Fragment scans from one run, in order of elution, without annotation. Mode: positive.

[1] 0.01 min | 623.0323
peak_mz | intensity
125.9675 | 4
269.9245 | 4
289.9320 | 5
331.9446 | 11
351.9532 | 8
373.9554 | 4
393.9642 | 20
413.9705 | 11
415.9666 | 14
455.9830 | 17
457.9778 | 5
475.9908 | 21
477.9861 | 34
540.0044 | 86
541.0063 | 9
558.0161 | 31
623.0330 | 100

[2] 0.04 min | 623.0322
peak_mz | intensity
289.9327 | 5
331.9451 | 10
351.9510 | 7
353.9463 | 4
373.9602 | 4
393.9642 | 19
413.9716 | 12
415.9668 | 13
455.9845 | 15
457.9797 | 6
475.9892 | 16
477.9859 | 36
540.0044 | 87
541.0082 | 12
558.0163 | 30
623.0316 | 100

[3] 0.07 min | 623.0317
peak_mz | intensity
289.9309 | 5
331.9433 | 7
351.9517 | 6
393.9636 | 19
413.9707 | 14
415.9665 | 11
455.9811 | 15
457.9800 | 5
475.9883 | 18
477.9856 | 30
540.0031 | 82
541.0074 | 9
558.0150 | 26
623.0316 | 100

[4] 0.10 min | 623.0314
peak_mz | intensity
289.9307 | 5
331.9424 | 8
351.9517 | 7
393.9630 | 20
413.9703 | 12
415.9664 | 12
455.9824 | 15
457.9772 | 5
475.9902 | 19
477.9860 | 30
540.0035 | 87
541.0078 | 9
558.0157 | 30
623.0314 | 100

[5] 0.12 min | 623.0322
peak_mz | intensity
331.9445 | 9
351.9506 | 6
393.9644 | 15
413.9698 | 10
415.9676 | 9
455.9821 | 15
457.9758 | 6
475.9901 | 14
477.9850 | 27
540.0039 | 81
541.0076 | 9
558.0148 | 26
623.0320 | 100

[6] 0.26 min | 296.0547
peak_mz | intensity
71.0427 | 4
86.0681 | 24
104.0811 | 100
105.0843 | 6
236.9774 | 24
296.0541 | 10

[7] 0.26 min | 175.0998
peak_mz | intensity
70.0350 | 100
71.0196 | 6
98.0342 | 3
112.0629 | 2
116.0458 | 11
130.0734 | 16
158.0704 | 7
175.0988 | 4

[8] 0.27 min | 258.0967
peak_mz | intensity
86.0685 | 24
98.9574 | 14
104.0809 | 60
105.0846 | 2
124.9761 | 100
166.0423 | 12
184.0548 | 59
185.0591 | 2
258.0968 | 6

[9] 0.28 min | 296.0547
peak_mz | intensity
71.0422 | 2
84.0155 | 2
86.0686 | 36
87.0708 | 2
104.0808 | 100
105.0854 | 3
130.0268 | 4
184.0583 | 4
236.9768 | 23
238.9773 | 2
296.0558 | 10

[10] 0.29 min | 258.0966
peak_mz | intensity
71.0428 | 3
86.0682 | 24
98.9576 | 15
104.0811 | 66
105.0840 | 3
124.0153 | 6
124.9761 | 100
125.9800 | 2
142.9878 | 2
166.0428 | 13
184.0547 | 59
185.0576 | 2
216.0710 | 5
258.0973 | 6

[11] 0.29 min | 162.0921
peak_mz | intensity
60.0494 | 3
84.0159 | 11
85.0003 | 54
98.0334 | 3
102.0649 | 100
103.0129 | 76
103.0707 | 5
104.0153 | 5
162.0921 | 83

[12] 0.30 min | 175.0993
peak_mz | intensity
70.0346 | 100
71.0186 | 6
72.0499 | 7
86.0319 | 9
88.0485 | 2
98.0334 | 9
112.0616 | 3
115.0607 | 2
116.0457 | 10
130.0741 | 19
131.0767 | 2
158.0713 | 5
175.0963 | 3

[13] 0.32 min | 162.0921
peak_mz | intensity
84.0149 | 14
85.0000 | 69
85.0231 | 5
86.0325 | 3
98.0350 | 4
102.0648 | 90
103.0129 | 100
103.0675 | 5
162.0922 | 90

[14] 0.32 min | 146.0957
peak_mz | intensity
69.0035 | 3
84.0158 | 27
84.0517 | 4
84.9993 | 2
86.0318 | 100
87.0158 | 31
87.0351 | 4
130.0274 | 3
144.0791 | 2

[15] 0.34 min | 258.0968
peak_mz | intensity
84.0161 | 5
84.0522 | 9
86.0320 | 7
86.0683 | 23
98.9574 | 14
104.0811 | 69
116.0456 | 3
124.0158 | 6
124.9759 | 100
130.0270 | 7
152.0494 | 4
166.0430 | 12
170.0620 | 5
184.0547 | 58
195.0951 | 4
216.0714 | 10
216.1066 | 4
258.0959 | 4

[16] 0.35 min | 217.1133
peak_mz | intensity
70.0350 | 65
71.0186 | 8
72.0508 | 11
88.0481 | 10
95.0336 | 9
97.0490 | 10
98.0329 | 11
112.0512 | 30
115.0612 | 27
116.0459 | 89
130.0739 | 21
157.0768 | 12
158.0621 | 100
169.1142 | 28
175.0995 | 31
200.0864 | 11
215.1221 | 19
217.1145 | 23

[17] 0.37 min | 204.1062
peak_mz | intensity
84.0521 | 16
85.0001 | 100
86.0040 | 2
86.0326 | 2
129.0557 | 3
144.0802 | 12
145.0281 | 3
158.1085 | 3
204.1058 | 5

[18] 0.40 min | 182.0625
peak_mz | intensity
77.0089 | 8
91.0264 | 100
92.0288 | 5
95.0217 | 43
103.0286 | 4
105.0186 | 5
107.0231 | 21
109.0398 | 2
118.0404 | 7
119.0249 | 54
120.0291 | 4
123.0200 | 39
124.0237 | 2
136.0530 | 60
137.0549 | 4
147.0238 | 6

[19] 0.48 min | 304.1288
peak_mz | intensity
116.0456 | 9
117.0303 | 16
136.0519 | 10
140.0479 | 9
152.0493 | 19
166.0646 | 10
188.0723 | 13
194.0623 | 16
198.0949 | 18
200.0751 | 9
216.0689 | 13
216.1059 | 11
226.0914 | 15
244.1042 | 22
258.0835 | 24
258.1204 | 21
262.1163 | 20
304.1282 | 100

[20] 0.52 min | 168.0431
peak_mz | intensity
77.0090 | 14
84.9314 | 8
91.0261 | 10
93.0410 | 7
95.0237 | 3
103.0277 | 67
104.0315 | 11
105.0191 | 4
118.0391 | 3
120.0565 | 100
121.0605 | 12

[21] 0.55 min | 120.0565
peak_mz | intensity
65.0086 | 7
77.0095 | 68
78.0141 | 9
79.0255 | 3
91.0264 | 37
92.0295 | 6
93.0370 | 3
95.0223 | 37
102.0200 | 10
103.0278 | 100
104.0307 | 12
105.0189 | 47
106.0224 | 7
118.0405 | 15
120.0538 | 22

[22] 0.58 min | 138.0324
peak_mz | intensity
78.0044 | 47
79.0116 | 30
80.0203 | 7
92.0215 | 2
95.0083 | 3
96.0173 | 19
97.0225 | 3
106.0028 | 4
107.9957 | 1
108.0187 | 16
109.0226 | 3
110.0342 | 1
111.0051 | 2
119.0092 | 1
124.0152 | 10
125.0176 | 3
136.0175 | 3
138.0318 | 100

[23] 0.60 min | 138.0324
peak_mz | intensity
68.0197 | 2
78.0041 | 43
79.0117 | 27
80.0187 | 4
92.9918 | 2
93.0286 | 2
94.0115 | 2
96.0178 | 19
97.0200 | 3
106.0032 | 2
108.0180 | 10
109.0238 | 2
111.0038 | 3
124.0145 | 12
136.0168 | 6
138.0325 | 100

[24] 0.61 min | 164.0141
peak_mz | intensity
77.0095 | 9
78.0044 | 27
79.0250 | 4
80.0194 | 3
91.0266 | 8
93.0420 | 6
95.0222 | 6
96.0175 | 8
103.0280 | 80
104.0320 | 3
105.0188 | 4
106.0006 | 3
108.0182 | 7
118.0412 | 4
120.0561 | 100
121.0607 | 3
136.0164 | 12
154.0303 | 3

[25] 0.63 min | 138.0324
peak_mz | intensity
78.0051 | 90
79.0117 | 48
80.0218 | 13
96.0171 | 48
108.0170 | 12
109.0260 | 5
124.0156 | 19
136.0170 | 5
138.0328 | 100

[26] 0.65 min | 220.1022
peak_mz | intensity
69.9976 | 10
72.0150 | 16
85.0355 | 16
86.0668 | 9
90.0278 | 45
95.0211 | 36
96.0540 | 15
97.9966 | 56
113.0351 | 14
124.0515 | 100
125.0554 | 8
130.0423 | 9
132.0218 | 14
138.0314 | 21
142.0638 | 11
184.0779 | 29
202.0916 | 16
220.0986 | 7

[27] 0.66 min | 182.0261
peak_mz | intensity
78.0047 | 60
79.0100 | 9
80.0199 | 18
96.0171 | 31
97.0204 | 3
106.0028 | 23
108.0180 | 28
112.0183 | 3
121.9996 | 6
124.0145 | 15
136.0164 | 100
137.0198 | 6
138.0321 | 100
139.0356 | 8
140.0125 | 5
154.0298 | 18
164.0130 | 5
165.0192 | 3

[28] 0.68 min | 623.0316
peak_mz | intensity
289.9317 | 5
331.9433 | 11
351.9505 | 7
393.9632 | 16
413.9699 | 11
415.9662 | 12
455.9828 | 15
457.9774 | 5
475.9902 | 18
477.9851 | 33
540.0034 | 86
541.0090 | 10
558.0148 | 26
559.0182 | 4
623.0322 | 100

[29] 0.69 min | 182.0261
peak_mz | intensity
78.0045 | 94
79.0086 | 18
80.0204 | 11
81.0237 | 5
96.0166 | 45
97.9408 | 10
103.0294 | 5
106.0029 | 23
107.0099 | 6
108.0182 | 39
120.0563 | 13
124.0130 | 8
136.0161 | 100
137.0193 | 6
138.0321 | 97
139.0333 | 5
154.0289 | 22
164.0137 | 9

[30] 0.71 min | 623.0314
peak_mz | intensity
289.9324 | 6
290.9167 | 4
331.9449 | 11
351.9508 | 7
353.9468 | 4
393.9636 | 20
413.9705 | 13
415.9662 | 13
455.9828 | 17
457.9788 | 6
475.9902 | 20
477.9857 | 35
478.9851 | 5
540.0045 | 90
541.0065 | 11
558.0165 | 29
623.0314 | 100

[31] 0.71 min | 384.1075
peak_mz | intensity
136.0388 | 15
162.0574 | 23
188.0385 | 15
192.0339 | 12
206.0502 | 10
234.0469 | 15
252.0587 | 100
253.0622 | 9
384.1096 | 3

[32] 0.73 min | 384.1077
peak_mz | intensity
136.0390 | 16
148.0408 | 3
162.0570 | 26
163.0591 | 2
188.0386 | 19
189.0427 | 3
192.0338 | 16
193.0369 | 2
206.0510 | 10
234.0480 | 17
252.0587 | 100
253.0611 | 10
384.1072 | 2

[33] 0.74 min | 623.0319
peak_mz | intensity
269.9249 | 4
289.9310 | 5
331.9443 | 9
351.9529 | 7
353.9481 | 5
393.9642 | 18
413.9704 | 10
415.9658 | 12
455.9844 | 17
457.9808 | 6
475.9913 | 17
477.9846 | 29
478.9826 | 5
540.0034 | 85
541.0063 | 8
558.0149 | 28
623.0316 | 100

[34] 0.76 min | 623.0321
peak_mz | intensity
289.9319 | 6
290.9156 | 4
291.9274 | 4
329.9503 | 4
331.9446 | 12
351.9520 | 7
353.9462 | 4
393.9635 | 19
413.9720 | 13
415.9673 | 11
455.9837 | 17
457.9786 | 6
475.9901 | 19
477.9856 | 36
540.0042 | 89
541.0074 | 9
558.0166 | 28
623.0322 | 100

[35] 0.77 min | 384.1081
peak_mz | intensity
136.0389 | 15
162.0575 | 22
188.0390 | 16
192.0329 | 13
206.0496 | 12
207.0522 | 2
234.0475 | 19
252.0589 | 100
253.0611 | 10

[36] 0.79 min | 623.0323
peak_mz | intensity
289.9310 | 6
331.9441 | 10
351.9529 | 7
393.9636 | 18
413.9737 | 11
415.9656 | 9
455.9834 | 16
457.9783 | 5
475.9888 | 17
477.9846 | 34
540.0035 | 90
541.0046 | 10
558.0168 | 26
623.0314 | 100

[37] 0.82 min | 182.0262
peak_mz | intensity
66.0013 | 5
78.0048 | 100
79.0077 | 5
91.0262 | 6
93.9999 | 12
96.0159 | 31
103.0267 | 12
106.0026 | 23
108.0189 | 4
112.0145 | 40
121.9999 | 25
124.0151 | 28
136.0156 | 24
138.0325 | 13
140.0118 | 13
149.9966 | 20
154.0270 | 5
164.0128 | 4

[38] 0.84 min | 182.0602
peak_mz | intensity
78.0044 | 100
79.0058 | 6
80.0196 | 8
91.0256 | 7
93.9999 | 13
96.0176 | 56
103.0302 | 6
106.0029 | 21
108.0209 | 8
112.0138 | 17
120.0557 | 7
121.9994 | 18
124.0145 | 23
136.0151 | 14
138.0330 | 18
140.0118 | 6
149.9960 | 17
176.9601 | 6

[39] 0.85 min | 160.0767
peak_mz | intensity
69.0023 | 3
85.9892 | 4
86.0318 | 100
87.0343 | 10
101.0339 | 27
115.0294 | 3
134.0412 | 4
141.9975 | 3

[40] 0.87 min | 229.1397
peak_mz | intensity
70.0346 | 39
72.9062 | 5
86.0682 | 48
93.0437 | 6
107.0622 | 7
116.0460 | 100
127.0159 | 6
137.0367 | 7
138.0701 | 6
139.0155 | 7
148.9982 | 5
151.0518 | 6
161.9424 | 6

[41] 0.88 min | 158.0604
peak_mz | intensity
69.0022 | 11
70.0343 | 12
70.9503 | 5
72.9085 | 6
86.0320 | 39
98.0337 | 100
101.0326 | 4
130.0410 | 5

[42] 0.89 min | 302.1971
peak_mz | intensity
70.0360 | 9
72.0462 | 6
84.0529 | 26
84.9297 | 6
86.0682 | 100
112.0477 | 6
116.0460 | 5
128.0834 | 46
129.0830 | 13
130.0626 | 33
147.0900 | 13
159.0953 | 12
166.0338 | 5
183.0941 | 5
185.1472 | 19
189.1064 | 6
219.0162 | 7
286.0774 | 5

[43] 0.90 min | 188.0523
peak_mz | intensity
91.0263 | 15
115.0293 | 36
116.0319 | 4
117.0336 | 15
118.0406 | 100
119.0440 | 6
127.0288 | 3
142.0426 | 23
143.0510 | 67
144.0579 | 25
146.0376 | 29
147.0408 | 3
155.0388 | 6
170.0408 | 11

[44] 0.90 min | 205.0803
peak_mz | intensity
91.0268 | 5
115.0292 | 16
117.0336 | 10
118.0405 | 95
119.0440 | 6
130.0418 | 13
132.0577 | 27
142.0429 | 20
143.0505 | 36
144.0584 | 38
145.0623 | 2
146.0381 | 100
147.0416 | 6
155.0394 | 4
159.0710 | 15
160.0561 | 3
170.0405 | 18
188.0528 | 13

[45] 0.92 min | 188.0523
peak_mz | intensity
91.0265 | 20
115.0292 | 35
116.0338 | 8
117.0335 | 18
118.0403 | 100
119.0428 | 6
127.0315 | 3
128.0254 | 3
142.0434 | 23
143.0507 | 72
144.0579 | 21
145.0435 | 3
145.0629 | 2
146.0381 | 24
147.0421 | 3
155.0375 | 2
170.0420 | 7

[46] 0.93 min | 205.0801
peak_mz | intensity
91.0267 | 8
115.0294 | 20
116.0346 | 3
117.0340 | 13
118.0406 | 100
119.0435 | 6
130.0416 | 16
132.0576 | 29
142.0426 | 21
143.0505 | 43
144.0586 | 40
145.0614 | 3
146.0382 | 91
147.0415 | 6
155.0401 | 4
159.0709 | 16
170.0403 | 20
188.0520 | 15

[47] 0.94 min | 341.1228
peak_mz | intensity
70.0349 | 7
86.0680 | 7
116.0466 | 4
120.0578 | 8
129.0775 | 5
132.0589 | 4
137.0467 | 28
147.0525 | 6
165.0443 | 5
166.0261 | 6
166.0669 | 6
177.0353 | 4
179.0473 | 4
183.0584 | 16
225.0701 | 65
227.0434 | 5
296.1150 | 4
341.1234 | 100

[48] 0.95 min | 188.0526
peak_mz | intensity
91.0257 | 22
105.0454 | 3
115.0294 | 37
116.0342 | 5
117.0320 | 21
118.0404 | 100
119.0413 | 4
127.0313 | 4
128.0274 | 3
141.0338 | 4
142.0440 | 18
143.0514 | 60
144.0575 | 18
146.0378 | 25
155.0399 | 9
170.0406 | 6

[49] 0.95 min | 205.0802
peak_mz | intensity
91.0268 | 9
115.0290 | 18
117.0414 | 12
118.0407 | 95
119.0438 | 5
130.0428 | 13
132.0578 | 30
142.0427 | 24
143.0503 | 47
144.0581 | 41
146.0379 | 100
147.0416 | 5
155.0388 | 5
159.0697 | 12
160.0547 | 4
170.0406 | 19
178.0324 | 5
188.0523 | 12

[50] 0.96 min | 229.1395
peak_mz | intensity
70.0354 | 12
72.0501 | 8
86.0681 | 30
91.0260 | 6
93.0416 | 5
100.0484 | 7
110.0713 | 11
114.0319 | 4
116.0453 | 100
117.0463 | 6
118.9184 | 4
138.0690 | 85
139.0731 | 12
142.0622 | 4
152.0828 | 5
164.8784 | 4
166.0662 | 6
184.0773 | 11

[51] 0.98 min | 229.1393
peak_mz | intensity
70.0351 | 26
86.0687 | 49
105.0419 | 6
109.0434 | 7
110.0719 | 10
114.0300 | 6
116.0457 | 100
117.0506 | 11
138.0683 | 48
139.0694 | 10
141.9990 | 7
152.0861 | 8
156.0798 | 5
167.0378 | 6
168.0506 | 6
184.0779 | 7

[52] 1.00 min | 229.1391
peak_mz | intensity
70.0353 | 34
84.9314 | 9
86.0683 | 28
91.0268 | 6
116.0463 | 100
117.0482 | 7
130.9766 | 5
138.0710 | 8
168.0461 | 6
181.0659 | 5

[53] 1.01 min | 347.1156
peak_mz | intensity
96.0261 | 4
97.0336 | 5
118.0613 | 5
138.0325 | 4
139.0619 | 100
196.0764 | 43
197.0853 | 10
200.0195 | 4
217.0428 | 6
221.1135 | 6
249.1057 | 5
267.1177 | 7
283.0814 | 4
347.1158 | 42

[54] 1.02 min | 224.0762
peak_mz | intensity
91.0256 | 17
95.0211 | 7
109.0401 | 3
119.0242 | 22
123.0203 | 19
136.0529 | 100
136.9065 | 2
137.0547 | 10
145.0777 | 2
147.0236 | 8
165.0121 | 2
165.0357 | 13
182.0626 | 3

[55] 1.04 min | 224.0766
peak_mz | intensity
91.0268 | 44
103.0285 | 5
107.0234 | 5
113.9401 | 4
119.0246 | 25
123.0215 | 18
124.0244 | 8
136.0526 | 100
147.0235 | 10
165.0361 | 17
182.0922 | 5

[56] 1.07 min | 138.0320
peak_mz | intensity
78.0041 | 65
79.0116 | 28
80.0197 | 5
96.0182 | 22
106.0032 | 5
108.0187 | 14
124.0162 | 10
138.0325 | 100

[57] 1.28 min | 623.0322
peak_mz | intensity
289.9326 | 6
331.9455 | 9
351.9525 | 7
353.9486 | 5
373.9555 | 4
393.9638 | 24
395.9602 | 5
413.9705 | 15
415.9683 | 14
455.9807 | 19
457.9781 | 6
475.9891 | 21
477.9855 | 37
478.9865 | 4
540.0038 | 91
541.0054 | 10
558.0157 | 31
623.0318 | 100

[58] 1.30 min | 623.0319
peak_mz | intensity
289.9325 | 6
331.9449 | 10
351.9516 | 7
352.9368 | 4
353.9478 | 6
391.9638 | 4
393.9639 | 25
395.9597 | 5
413.9710 | 14
415.9655 | 13
455.9846 | 15
457.9764 | 6
475.9903 | 22
477.9855 | 35
540.0040 | 96
541.0068 | 10
558.0139 | 30
623.0316 | 100

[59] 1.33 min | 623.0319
peak_mz | intensity
289.9315 | 4
331.9445 | 11
351.9515 | 6
353.9454 | 5
393.9638 | 13
413.9701 | 11
415.9658 | 12
455.9828 | 15
457.9789 | 4
475.9899 | 14
477.9852 | 32
540.0040 | 86
541.0049 | 8
558.0146 | 29
623.0319 | 100

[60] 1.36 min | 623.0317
peak_mz | intensity
287.9360 | 4
289.9319 | 6
331.9438 | 12
351.9507 | 8
353.9495 | 5
391.9693 | 4
393.9636 | 22
395.9598 | 4
413.9709 | 15
415.9676 | 13
455.9837 | 18
457.9785 | 5
475.9908 | 23
477.9859 | 36
540.0038 | 94
541.0096 | 12
558.0148 | 29
623.0320 | 100

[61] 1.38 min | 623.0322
peak_mz | intensity
125.9673 | 5
269.9248 | 5
289.9326 | 4
331.9439 | 11
333.9404 | 4
351.9510 | 6
353.9482 | 4
393.9641 | 23
413.9701 | 13
415.9661 | 14
455.9826 | 18
457.9795 | 7
475.9897 | 20
477.9866 | 34
540.0049 | 87
541.0078 | 10
558.0151 | 27
623.0319 | 100

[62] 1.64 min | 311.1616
peak_mz | intensity
83.0315 | 5
110.0468 | 100
111.0501 | 5
115.0147 | 4
152.0603 | 65
170.9766 | 4
180.0596 | 16

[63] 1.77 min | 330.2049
peak_mz | intensity
95.0339 | 21
112.0581 | 13
115.0619 | 28
116.0466 | 8
139.0649 | 5
141.0809 | 6
154.0748 | 8
156.0891 | 8
157.0742 | 11
158.0598 | 27
175.0941 | 7
182.0725 | 12
199.1045 | 5
200.0864 | 14
217.1125 | 100
225.1431 | 7
271.1595 | 12
330.2039 | 17

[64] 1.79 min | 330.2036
peak_mz | intensity
70.0350 | 14
86.0694 | 10
95.0323 | 14
112.0615 | 19
115.0618 | 17
132.0791 | 6
154.0765 | 7
157.0777 | 9
158.0602 | 19
175.1010 | 8
182.0759 | 5
199.1008 | 7
200.0859 | 16
217.1125 | 100
218.1178 | 6
225.1427 | 8
271.1598 | 17
330.2005 | 16

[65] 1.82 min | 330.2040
peak_mz | intensity
70.0346 | 10
86.0671 | 8
95.0334 | 12
112.0528 | 12
115.0615 | 23
132.0792 | 6
140.0580 | 6
154.0756 | 5
157.0764 | 17
158.0608 | 23
183.1309 | 6
199.1009 | 13
200.0864 | 12
217.1132 | 100
218.1171 | 13
225.1461 | 6
271.1584 | 9
330.2042 | 23

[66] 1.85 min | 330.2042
peak_mz | intensity
70.0363 | 5
71.0211 | 5
72.0498 | 6
86.0681 | 8
95.0334 | 11
112.0479 | 6
115.0613 | 11
126.0710 | 7
157.0760 | 13
158.0635 | 15
175.0965 | 9
182.0740 | 5
183.1308 | 5
187.1273 | 6
199.1002 | 7
217.1131 | 100
271.1538 | 11
330.2043 | 24

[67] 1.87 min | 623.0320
peak_mz | intensity
289.9336 | 5
290.9166 | 4
291.9318 | 5
331.9443 | 10
351.9518 | 9
353.9459 | 5
393.9636 | 23
413.9712 | 14
415.9667 | 13
455.9822 | 21
457.9782 | 6
475.9900 | 23
477.9858 | 38
478.9873 | 5
540.0040 | 98
541.0077 | 10
558.0146 | 32
623.0312 | 100

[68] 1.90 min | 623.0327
peak_mz | intensity
125.9685 | 4
287.9353 | 4
289.9307 | 8
290.9178 | 4
331.9462 | 12
333.9404 | 4
351.9496 | 8
393.9642 | 20
413.9698 | 16
415.9660 | 12
455.9849 | 16
457.9789 | 5
475.9901 | 23
477.9844 | 36
540.0038 | 98
541.0067 | 11
558.0146 | 29
623.0319 | 100

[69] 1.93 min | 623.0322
peak_mz | intensity
125.9672 | 4
269.9245 | 4
289.9323 | 4
291.9259 | 4
331.9445 | 9
351.9522 | 8
353.9477 | 4
393.9630 | 20
413.9720 | 13
415.9662 | 10
455.9838 | 18
457.9808 | 6
475.9903 | 19
477.9847 | 34
540.0037 | 89
541.0076 | 11
558.0145 | 30
623.0318 | 100

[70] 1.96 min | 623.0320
peak_mz | intensity
289.9311 | 5
290.9162 | 5
329.9492 | 5
331.9450 | 11
351.9501 | 9
373.9583 | 4
393.9648 | 22
413.9705 | 13
415.9659 | 13
455.9832 | 19
457.9810 | 5
475.9915 | 24
477.9864 | 36
478.9781 | 4
540.0035 | 92
541.0063 | 11
558.0149 | 34
623.0318 | 100

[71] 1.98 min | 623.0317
peak_mz | intensity
289.9314 | 7
290.9170 | 4
331.9451 | 11
351.9523 | 7
353.9457 | 4
393.9638 | 22
413.9711 | 14
415.9664 | 13
455.9829 | 18
457.9786 | 6
475.9901 | 20
477.9853 | 37
478.9836 | 4
540.0037 | 85
541.0082 | 11
558.0154 | 30
623.0324 | 100

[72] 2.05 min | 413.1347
peak_mz | intensity
120.0412 | 6
136.0397 | 100
137.0442 | 10
140.0454 | 5
148.9916 | 6
162.0212 | 71
281.0834 | 11
326.9991 | 6

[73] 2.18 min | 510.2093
peak_mz | intensity
84.0162 | 8
99.0293 | 12
110.0470 | 6
127.0265 | 7
130.0260 | 26
145.0385 | 100
146.0404 | 16
153.0452 | 15
177.0134 | 36
177.9971 | 12
181.0441 | 10
195.0263 | 20
199.0540 | 15
217.0679 | 7
274.0922 | 19
278.1315 | 7
306.0639 | 7
381.1610 | 8

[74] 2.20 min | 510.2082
peak_mz | intensity
84.0144 | 5
99.0273 | 15
130.0266 | 40
131.0253 | 7
145.0382 | 100
146.0432 | 6
153.0450 | 13
177.0140 | 32
177.9991 | 10
181.0425 | 16
195.0273 | 6
199.0534 | 31
231.0253 | 5
256.0788 | 9
274.0916 | 19
278.1316 | 7
288.0548 | 10
381.1596 | 5

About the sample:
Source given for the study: Several mushrooms species
Mass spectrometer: impact HD
Extract: methanol
Material: mushroom fruiting body tissue
Setting: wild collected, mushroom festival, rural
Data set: Mount Pisgah Mushrooms 2019 Samples
